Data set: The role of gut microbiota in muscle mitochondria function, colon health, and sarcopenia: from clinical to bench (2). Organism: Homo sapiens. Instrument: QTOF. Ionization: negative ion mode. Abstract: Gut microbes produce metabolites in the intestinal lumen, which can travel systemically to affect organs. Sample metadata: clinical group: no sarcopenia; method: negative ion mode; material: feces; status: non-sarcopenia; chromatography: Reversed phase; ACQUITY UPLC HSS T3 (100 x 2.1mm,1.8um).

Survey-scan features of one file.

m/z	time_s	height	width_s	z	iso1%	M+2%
114.056	49	2.1e3	3	-	-	-
220.082	49	2.0e3	2	-	-	-
159.078	49	1.9e3	3	-	-	-
102.056	49	1.7e3	4	-	-	-
341.107	49	1.7e3	6	1	22	-
132.067	49	1.5e3	3	-	-	-
130.088	49	1.4e3	3	-	-	-
202.072	49	4.1e4	3	1	7	-
187.108	49	3.1e3	2	-	-	-
274.104	49	2.3e3	3	-	-	-
88.041	49	1.7e3	8	-	-	-
172.062	49	1.6e3	2	-	-	-
423.161	49	1.6e3	2	-	-	-
112.986	50	1.6e4	4	-	-	-
179.056	50	8.7e3	3	1	5	-
233.066	50	4.9e3	3	1	9	-
174.041	50	4.6e3	2	-	-	-
146.046	50	4.5e3	3	-	-	-
116.035	50	3.7e3	2	-	-	-
295.103	50	3.4e3	2	-	-	-
175.061	50	3.0e3	3	-	-	-
221.067	50	2.9e3	3	-	-	-
256.093	50	2.6e3	3	-	-	-
256.059	50	2.3e3	2	-	-	-
155.035	50	1.9e3	2	-	-	-
193.071	50	1.8e3	3	-	-	-
290.087	50	1.8e3	3	-	-	-
122.025	50	1.7e3	2	-	-	-
412.146	50	1.7e3	2	-	-	-
130.051	50	1.7e3	3	-	-	-
68.996	50	1.6e3	4	-	-	-
271.082	50	1.4e3	3	-	-	-
260.077	50	1.4e3	2	-	-	-
165.041	50	1.3e3	2	-	-	-
191.056	50	5.1e4	2	1	5	-
161.045	50	1.3e4	3	1	6	-
149.046	50	1.0e4	3	1	5	-
163.061	50	9.9e3	3	1	8	-
155.002	50	2.8e3	3	-	-	-
173.046	50	2.8e3	3	-	-	-
128.036	50	2.7e3	3	-	-	-
85.030	50	2.0e3	4	-	-	-
175.025	50	1.4e3	3	-	-	-
459.171	51	9.2e3	3	1	17	5
147.030	51	6.7e3	2	-	-	-
323.098	51	4.7e3	3	1	13	-
184.072	51	4.4e3	2	-	-	-
204.087	51	3.8e3	2	-	-	-
399.150	51	2.9e3	3	1	22	-
591.212	51	2.4e3	2	1	25	-
215.056	51	2.4e3	2	-	-	-
339.094	51	2.4e3	2	-	-	-
87.009	51	2.2e3	3	-	-	-
129.020	51	2.0e3	3	-	-	-
160.062	51	1.9e3	2	-	-	-
222.992	51	1.9e3	2	-	-	-
561.202	51	1.5e3	2	1	29	-
602.228	51	1.4e3	2	1	27	-
241.002	51	1.4e3	2	-	-	-
435.127	51	2.3e4	2	1	13	25
133.051	51	1.2e4	2	1	5	-
197.068	51	2.5e3	3	-	-	-
216.052	51	2.2e3	3	-	-	-
188.056	51	1.9e3	2	-	-	-
513.143	51	1.8e3	2	-	-	-
135.031	51	1.4e3	7	-	-	-
462.146	52	1.4e4	2	1	14	4
61.989	52	2.1e3	12	-	-	-
201.025	53	2.7e4	3	1	14	10
343.037	53	1.8e4	2	1	26	24
176.981	53	1.7e3	3	-	-	-
501.025	53	1.7e3	2	-	-	-
157.036	53	1.4e3	3	-	-	-
217.003	54	2.5e4	3	1	4	-
346.011	54	1.1e4	3	1	29	28
359.014	54	6.6e3	2	1	21	16
204.000	54	3.5e3	3	1	20	18
374.991	54	2.6e3	2	-	-	-
361.988	54	2.5e3	3	1	21	-
173.013	54	2.2e3	3	-	-	-
189.957	54	2.1e3	13	-	-	-
348.985	54	1.4e3	2	-	-	-
219.978	54	2.6e3	4	-	-	-
249.978	54	1.9e3	13	-	-	-
194.928	55	1.4e3	6	1	22	-
146.966	55	2.2e3	6	-	-	-
116.072	58	3.0e3	4	-	-	-
78.959	59	4.9e3	14	-	-	-
159.066	61	2.6e4	3	1	6	-
219.847	65	2.5e3	3	-	-	-
141.868	65	2.3e3	5	-	-	-
143.865	65	1.5e3	4	-	-	-
257.819	65	1.5e3	3	-	-	-
197.808	66	1.0e4	2	-	-	-
195.811	66	8.8e3	2	-	-	-
160.842	66	8.5e3	2	-	-	-
162.840	66	7.2e3	2	-	-	-
199.805	66	4.6e3	2	-	-	-
164.837	66	2.0e3	2	-	-	-
125.874	66	1.6e3	4	-	-	-
255.822	66	1.6e3	3	-	-	-
96.961	67	1.0e5	6	-	-	-
462.146	67	2.7e4	2	1	12	3
435.127	67	1.5e4	3	1	13	26
497.118	67	1.1e4	2	1	13	6
79.958	67	5.2e3	5	-	-	-
459.170	67	4.2e3	3	1	18	-
161.045	67	2.8e3	5	-	-	-
98.957	67	2.7e3	35	-	-	-
197.068	67	2.5e3	3	-	-	-
122.025	67	2.3e3	2	-	-	-
78.035	67	2.2e3	2	-	-	-
399.150	67	1.8e3	3	1	19	-
204.087	67	1.8e3	2	-	-	-
323.098	67	1.8e3	3	-	-	-
111.020	67	1.6e3	2	-	-	-
135.031	68	1.4e4	2	1	6	-
188.056	68	4.1e3	3	-	-	-
180.067	68	3.5e3	3	-	-	-
61.989	68	3.4e3	4	-	-	-
228.098	68	1.7e3	2	-	-	-
233.066	68	1.5e3	2	-	-	-
151.026	68	7.7e3	3	1	7	-
155.046	69	2.1e3	3	-	-	-
243.062	69	2.1e3	3	-	-	-
306.058	69	1.8e3	2	-	-	-
160.044	69	1.5e3	3	-	-	-
279.038	69	1.4e3	3	-	-	-
168.047	71	3.8e3	3	1	13	-
159.067	71	1.9e5	3	1	4	1
113.061	71	2.6e3	3	-	-	-
175.025	72	1.1e4	4	1	7	-
157.014	72	5.0e3	4	1	8	-
283.931	72	4.9e3	3	1	13	59
319.908	72	3.7e3	3	1	11	92
301.973	72	1.4e3	3	-	-	-
130.088	72	3.6e3	3	1	9	-
87.045	72	1.4e3	4	-	-	-
283.882	74	3.5e3	4	-	-	-
121.045	75	4.2e4	4	1	4	1
77.055	75	7.8e3	4	1	5	-
147.067	75	4.6e3	4	-	-	-
245.909	75	4.4e3	4	1	10	68
281.885	75	3.4e3	4	-	-	-
102.028	75	3.0e3	4	-	-	-
267.073	78	3.3e3	4	-	-	-
103.040	78	1.2e4	4	1	4	-
227.905	79	5.8e3	4	1	7	58
147.067	84	7.1e3	6	1	8	-
125.874	85	1.9e3	12	-	-	-
319.049	90	2.1e3	8	1	17	-
211.072	93	1.5e3	8	-	-	-
215.887	93	1.7e3	5	-	-	-
159.066	94	4.4e3	9	-	-	-
125.025	94	1.5e3	5	-	-	-
717.211	94	1.4e3	6	1	28	-
181.037	97	8.0e3	5	-	-	-
197.032	97	2.8e3	5	-	-	-
655.220	101	3.0e3	5	1	25	32
619.243	101	2.2e3	5	1	25	-
682.239	101	2.1e3	5	1	29	-
131.035	104	4.3e3	5	-	-	-
87.045	104	3.2e3	4	-	-	-
117.056	105	5.9e3	3	1	6	-
164.072	109	3.8e4	3	1	7	-
147.045	109	2.1e3	3	-	-	-
143.071	110	1.0e4	4	1	8	-
225.088	112	5.9e3	8	1	10	-
165.042	112	1.7e4	3	1	6	-
357.076	117	7.9e3	11	1	14	-
249.978	119	1.6e3	74	-	-	-
131.035	123	1.1e4	4	1	5	-
87.046	123	6.4e3	4	-	-	-
336.037	127	1.9e3	5	-	-	-
372.014	127	1.6e3	4	-	-	-
399.032	127	7.9e3	4	1	13	14
141.868	130	4.3e3	86	-	-	-
143.865	132	2.9e3	74	-	-	-
253.119	134	4.1e3	3	1	12	-
122.894	134	1.4e3	73	-	-	-
161.082	137	3.1e3	4	1	13	-
353.088	140	4.0e3	4	1	15	-
355.102	140	1.5e3	4	1	24	-
195.053	140	1.1e5	3	1	5	-
180.029	140	4.7e3	3	-	-	-
211.047	140	4.5e3	3	1	11	-
391.111	140	1.6e3	3	-	-	-
137.024	140	1.4e3	4	-	-	-
271.082	141	2.4e3	4	1	21	-
208.114	142	4.6e3	3	1	15	-
337.021	142	2.6e3	4	-	-	-
117.056	144	3.6e3	4	-	-	-
101.061	145	1.6e3	3	-	-	-
145.051	145	8.0e3	3	1	7	-
198.033	147	3.5e3	3	-	-	-
232.119	147	3.1e4	2	1	9	-
295.115	147	2.8e3	3	1	15	-
321.006	148	1.4e3	3	-	-	-
243.044	149	3.8e3	3	1	11	-
373.173	151	7.9e3	2	1	14	-
143.071	152	6.1e3	5	-	-	-
227.056	153	1.5e3	4	-	-	-
121.029	154	4.5e3	4	-	-	-
291.900	154	2.0e3	3	-	-	-
123.045	154	1.3e4	3	1	7	-
157.087	162	5.2e3	3	1	10	-
291.087	162	1.6e3	3	-	-	-
298.140	164	2.1e3	3	-	-	-
316.151	166	2.1e3	3	-	-	-
123.045	166	2.0e3	3	-	-	-
225.077	166	1.4e4	3	1	11	-
223.061	166	9.8e3	3	1	12	-
349.941	166	3.0e3	2	-	-	-
485.108	166	1.9e3	16	-	-	-
385.916	166	1.7e3	3	-	-	-
387.914	166	1.6e3	3	-	-	-
101.025	166	1.6e3	3	-	-	-
275.113	167	2.2e3	4	-	-	-
351.938	167	1.8e3	3	-	-	-
137.061	168	2.9e4	3	1	7	-
181.051	168	2.3e4	3	1	7	-
341.892	168	3.6e3	3	1	10	97
363.108	168	2.0e3	2	-	-	-
161.082	168	1.6e3	3	-	-	-
95.051	168	1.5e3	3	-	-	-
223.061	171	5.1e3	3	-	-	-
123.045	171	2.5e3	3	-	-	-
571.184	172	3.3e3	3	1	29	10
285.089	172	1.5e3	4	2	34	-
311.113	175	1.4e3	5	-	-	-
369.119	175	4.5e3	3	1	14	-
206.046	177	2.2e4	3	1	9	-
162.056	177	4.6e3	3	-	-	-
298.140	177	2.5e3	3	1	17	-
267.066	177	2.1e3	6	1	22	-
160.041	177	1.9e3	3	1	19	-
359.077	178	4.7e3	5	1	17	-
311.056	178	7.1e3	5	1	16	-
313.071	178	2.7e3	5	-	-	-
269.082	178	2.5e3	5	-	-	-
93.035	182	1.7e3	3	-	-	-
137.025	182	1.6e3	4	-	-	-
183.083	182	6.6e4	3	1	6	1
139.092	182	4.5e3	3	1	12	-
343.923	182	2.6e3	3	-	-	-
345.920	182	2.2e3	3	-	-	-
182.076	183	1.4e3	4	-	-	-
223.061	184	1.4e3	3	-	-	-
181.050	184	4.8e3	3	1	13	-
135.046	184	2.8e3	3	-	-	-
87.046	185	7.0e4	3	1	2	-
289.071	185	3.4e3	3	1	19	-
367.103	185	1.8e3	3	-	-	-
159.066	185	1.5e3	3	-	-	-
209.046	186	1.6e3	4	-	-	-
109.030	187	3.8e3	4	-	-	-
369.118	191	1.5e3	5	-	-	-
700.313	191	1.4e3	4	1	35	-
361.092	193	2.4e3	4	1	16	-
359.077	193	2.6e3	5	1	28	-
401.240	193	1.6e3	2	-	-	-
245.013	194	8.2e3	3	1	10	7
313.071	194	1.5e3	5	-	-	-
289.071	195	3.3e4	3	1	10	2
285.171	195	2.7e4	2	1	11	2
61.989	195	4.8e3	3	-	-	-
325.047	195	4.1e3	3	1	14	28
352.067	195	4.0e3	3	1	16	-
321.147	195	3.8e3	3	1	20	31
449.912	195	3.0e3	3	1	17	107
348.166	195	2.6e3	2	-	-	-
446.011	195	1.7e3	3	-	-	-
287.055	195	2.7e3	4	1	18	-
413.935	195	2.7e3	3	1	25	69
275.113	195	1.7e3	4	-	-	-
448.008	195	1.7e3	3	-	-	-
227.129	197	4.7e3	3	1	12	-
217.108	199	2.8e3	3	-	-	-
291.087	200	2.8e3	3	1	17	-
207.066	200	3.3e3	3	1	13	-
159.066	201	1.4e3	3	-	-	-
241.119	201	2.7e3	3	-	-	-
107.051	202	1.9e4	3	1	7	-
311.881	202	2.5e3	3	-	-	-
313.878	202	1.9e3	3	-	-	-
139.040	202	1.8e3	3	-	-	-
121.029	202	1.8e3	3	-	-	-
377.134	202	2.4e3	3	1	26	-
131.071	206	2.5e3	3	-	-	-
367.102	208	1.6e3	4	-	-	-
206.082	209	1.5e3	4	-	-	-
219.846	210	3.9e3	99	-	-	-
275.104	211	1.4e3	3	-	-	-
243.124	212	1.5e4	3	1	12	-
255.822	212	2.4e3	23	-	-	-
505.206	213	2.1e3	3	1	30	-
209.046	213	1.5e3	11	-	-	-
225.113	214	8.5e3	3	1	10	-
159.066	215	7.9e3	3	1	7	-
115.077	215	2.0e3	3	-	-	-
217.003	217	1.6e3	125	-	-	-
489.212	219	4.8e3	3	1	25	-
207.066	219	6.8e4	3	1	7	1
331.931	219	1.3e4	3	1	10	54
163.076	219	5.1e3	3	1	10	-
367.908	219	3.9e3	3	1	14	99
205.051	219	3.6e3	3	1	14	-
243.043	219	2.0e3	3	-	-	-
243.124	220	3.6e3	3	1	10	-
145.087	220	2.4e3	24	-	-	-
165.056	220	1.6e5	3	1	6	-
321.145	220	2.1e3	3	-	-	-
119.053	220	1.6e3	18	-	-	-
325.897	221	2.8e3	4	-	-	-
327.894	221	2.3e3	4	1	15	36
315.086	221	2.0e3	4	1	22	-
227.129	222	2.2e3	3	-	-	-
241.108	222	5.8e3	3	1	13	-
277.119	223	1.4e3	3	-	-	-
219.846	225	3.9e3	14	-	-	-
173.082	226	2.6e3	2	-	-	-
206.082	226	1.5e3	3	-	-	-
378.082	227	1.6e3	3	1	21	-
315.087	228	4.8e3	4	1	16	-
269.081	228	2.4e3	5	1	17	-
267.066	228	1.6e3	5	-	-	-
313.071	228	1.6e3	5	1	20	-
363.181	230	1.8e3	3	1	28	-
283.155	231	1.5e3	3	-	-	-
221.844	232	2.5e3	13	-	-	-
195.067	232	1.9e3	3	-	-	-
257.819	233	2.6e3	14	-	-	-
217.108	234	2.1e3	3	-	-	-
343.082	236	3.2e3	3	1	19	-
432.060	236	1.6e3	4	1	33	-
325.897	236	3.1e4	3	1	7	88
455.983	236	4.0e3	4	1	22	58
535.127	236	3.1e3	3	1	29	-
250.033	236	2.6e3	5	-	-	-
223.015	236	1.5e3	5	-	-	-
165.056	237	1.5e6	3	1	8	-
331.119	237	2.7e5	3	1	14	1
121.067	237	1.9e5	3	1	5	-
119.051	237	5.8e4	3	1	6	-
106.043	237	2.6e4	3	1	7	-
329.103	237	9.6e3	3	1	16	-
353.100	237	8.0e3	3	1	16	-
329.891	237	6.2e3	3	1	15	13
164.836	237	3.3e3	4	-	-	-
135.045	237	1.6e3	4	-	-	-
474.024	237	1.5e3	4	1	30	-
285.005	237	1.5e3	5	-	-	-
187.037	237	1.4e3	5	-	-	-
160.842	237	1.0e4	5	-	-	-
162.839	237	8.8e3	5	-	-	-
197.808	237	7.7e3	24	-	-	-
195.811	237	7.6e3	16	-	-	-
210.041	237	2.7e3	4	1	11	-
487.197	239	3.2e4	3	1	20	3
550.192	239	4.4e3	3	1	23	-
523.173	239	2.4e3	3	1	29	34
156.072	240	4.9e4	3	1	5	1
98.067	240	7.9e4	3	1	4	-
112.082	240	5.8e3	3	1	8	-
155.065	240	1.4e3	4	-	-	-
97.060	241	2.6e3	4	-	-	-
553.173	242	1.6e3	3	1	29	-
341.066	242	1.5e3	3	-	-	-
328.931	244	3.5e3	4	1	15	58
174.056	244	1.4e3	4	-	-	-
127.871	244	1.4e3	4	-	-	-
204.067	245	1.3e5	3	1	8	1
220.061	245	1.2e4	4	1	8	-
158.061	245	9.5e3	3	1	12	-
144.045	245	4.6e3	4	1	12	-
128.051	245	2.3e3	4	1	17	-
116.050	245	2.1e3	3	-	-	-
125.874	245	2.0e3	4	-	-	-
409.139	245	2.0e3	3	1	25	-
130.066	245	1.9e3	3	-	-	-
249.051	245	1.6e3	4	-	-	-
186.056	245	1.5e3	4	-	-	-
349.118	245	1.4e3	3	-	-	-
507.222	245	1.4e3	3	-	-	-
146.062	245	1.4e3	4	-	-	-
245.139	247	2.0e3	3	-	-	-
101.061	247	6.6e3	3	1	6	-
143.865	248	1.6e3	38	-	-	-
315.087	253	4.8e3	4	1	16	-
269.082	253	1.9e3	5	1	20	-
378.083	253	1.7e3	5	1	25	-
313.071	253	2.0e3	6	1	22	-
363.181	254	1.4e5	3	1	15	2
319.191	254	4.9e4	3	1	14	2
317.175	254	1.5e4	3	1	19	-
448.158	254	1.9e3	3	1	17	-
461.148	254	1.6e3	3	-	-	-
209.082	256	2.2e3	3	-	-	-
271.191	256	1.4e3	3	-	-	-
101.061	257	3.5e3	3	-	-	-
